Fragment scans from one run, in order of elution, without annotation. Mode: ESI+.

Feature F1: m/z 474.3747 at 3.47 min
107.084 5
121.101 4
131.084 7
133.101 5
145.102 4
147.117 7
149.096 15
159.116 5
161.132 40
162.132 5
163.113 14
255.211 28
256.215 9
273.221 100
274.225 18
385.312 26
386.313 7
396.324 17
397.312 6
414.337 87
415.341 28
456.349 12

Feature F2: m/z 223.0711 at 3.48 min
103.060 7
110.966 8
116.948 7
155.020 7
169.033 25
171.013 7
178.960 7
183.063 6
189.020 7
191.001 100
192.000 19
192.998 8
196.972 9
198.995 6
207.031 51
208.035 23
209.012 94
211.005 14
214.983 8

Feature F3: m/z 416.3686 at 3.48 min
107.085 5
114.090 7
124.111 7
126.126 11
133.101 4
135.116 5
145.101 6
147.118 15
159.117 10
161.132 89
162.136 13
173.132 5
199.148 5
213.165 5
215.179 4
255.211 73
256.215 13
273.222 100
274.225 19
398.342 91
399.345 26
414.336 4

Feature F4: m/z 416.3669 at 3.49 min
107.085 5
114.091 8
124.112 7
126.128 11
133.101 5
135.117 4
145.102 7
147.117 18
149.133 4
159.117 12
161.133 100
162.137 12
163.113 6
173.133 8
199.149 4
215.181 4
255.212 73
256.215 14
273.222 96
274.226 17
398.343 85
399.346 25

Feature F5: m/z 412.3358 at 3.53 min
107.051 8
109.102 8
114.088 13
121.066 10
124.111 19
126.126 16
147.079 15
149.132 39
150.137 7
159.080 18
161.095 8
161.131 20
173.097 8
173.129 9
175.113 17
255.213 14
269.191 87
270.190 17
273.222 8
394.310 100
395.313 24
398.341 13

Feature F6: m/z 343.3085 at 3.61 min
95.087 3
183.173 11
240.233 100
241.236 20

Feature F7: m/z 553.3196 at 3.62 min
331.094 46
429.994 43
483.223 100

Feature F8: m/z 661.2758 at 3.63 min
472.190 4
531.216 3
559.152 2
559.221 25
560.225 11
561.207 4
587.215 9
588.219 5
602.041 2
619.240 100
620.243 57
621.181 2
621.236 20
622.248 6

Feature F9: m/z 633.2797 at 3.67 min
121.064 4
167.083 5
190.081 6
227.119 4
229.092 6
255.116 10
256.116 6
271.106 8
271.144 6
281.140 4
283.112 11
297.122 5
299.139 100
300.143 22
301.116 5
301.147 4
326.112 5
327.135 9
412.156 6
427.156 7
429.167 10
430.174 4

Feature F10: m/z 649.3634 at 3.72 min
95.082 19
107.085 23
121.098 17
127.036 9
133.097 11
135.115 22
145.101 28
147.114 14
149.133 30
159.119 21
163.061 15
163.112 11
173.134 21
187.148 10
205.200 30
215.179 100
216.185 23
233.190 81
234.192 10
301.119 10
307.227 40
325.233 9

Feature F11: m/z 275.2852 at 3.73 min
88.074 6
102.089 14
106.085 27
109.064 7
137.059 5
203.942 4
212.240 4
213.245 6
213.925 6
228.229 5
230.247 24
256.265 100
257.267 8

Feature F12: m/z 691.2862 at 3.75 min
167.150 29
207.148 23
331.955 29
455.994 27
471.114 67
513.180 30
529.125 35
530.147 28
540.011 100
601.229 54
602.016 50
614.239 41
617.222 34
631.242 25
632.248 36
633.249 42
639.000 27
639.979 29
649.989 30
660.239 23
674.247 28
676.257 62

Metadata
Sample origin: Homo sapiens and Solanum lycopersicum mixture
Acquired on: maXis
Serum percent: 50
Extract: 70/30 methanol/water, SPE Oasis HLB
Material: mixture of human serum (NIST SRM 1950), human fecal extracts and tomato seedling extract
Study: Gradient benchmark dataset for ordination methods (q-TOF data only)
Tags: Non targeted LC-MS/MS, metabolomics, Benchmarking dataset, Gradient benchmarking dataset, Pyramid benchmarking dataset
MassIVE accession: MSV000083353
